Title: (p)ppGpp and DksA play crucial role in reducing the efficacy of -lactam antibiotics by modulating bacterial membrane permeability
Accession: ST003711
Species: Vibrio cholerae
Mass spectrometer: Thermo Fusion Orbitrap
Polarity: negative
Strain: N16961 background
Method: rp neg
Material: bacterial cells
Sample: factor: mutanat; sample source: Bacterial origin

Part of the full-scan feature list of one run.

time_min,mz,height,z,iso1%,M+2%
8.14,185.0819,1.2e4,-,-,-
8.14,289.0119,1.1e4,-,-,-
8.14,333.1112,1.0e4,-,-,-
8.14,154.9924,8.9e3,-,-,-
8.14,315.8777,7.3e3,-,-,-
8.14,595.8595,6.0e3,-,-,-
8.14,521.1809,5.9e3,-,-,-
8.14,336.0126,5.9e3,-,-,-
8.14,381.8681,5.6e3,-,-,-
8.14,187.9344,5.5e3,-,-,-
8.17,385.8801,1.0e4,-,-,-
8.17,447.9187,6.1e3,-,-,-
8.20,327.9213,2.5e4,-,-,-
8.20,291.9864,1.1e4,-,-,-
8.20,317.0069,1.0e4,-,-,-
8.20,304.9142,9.5e3,-,-,-
8.20,178.9489,8.7e3,-,-,-
8.20,508.8766,7.7e3,-,-,-
8.20,324.0172,7.6e3,-,-,-
8.20,239.0114,7.6e3,-,-,-
8.20,142.9924,7.1e3,-,-,-
8.20,443.8656,6.8e3,-,-,-
8.20,343.9789,6.8e3,-,-,-
8.20,224.9793,6.7e3,-,-,-
8.20,243.1239,6.2e3,-,-,-
8.20,320.9817,6.0e3,-,-,-
8.20,118.9924,5.8e3,-,-,-
8.20,476.8745,5.6e3,-,-,-
8.20,243.9470,5.5e3,-,-,-
8.23,350.9285,2.0e4,-,-,-
8.23,463.8962,1.7e4,-,-,-
8.23,207.0050,1.4e4,-,-,-
8.23,531.8836,1.3e4,-,-,-
8.23,159.0073,8.9e3,-,-,-
8.23,213.0156,8.4e3,-,-,-
8.23,384.8624,7.9e3,-,-,-
8.23,193.0506,7.9e3,-,-,-
8.23,387.1147,7.1e3,-,-,-
8.23,127.0011,5.2e3,-,-,-
8.23,91.2350,5.0e3,-,-,-
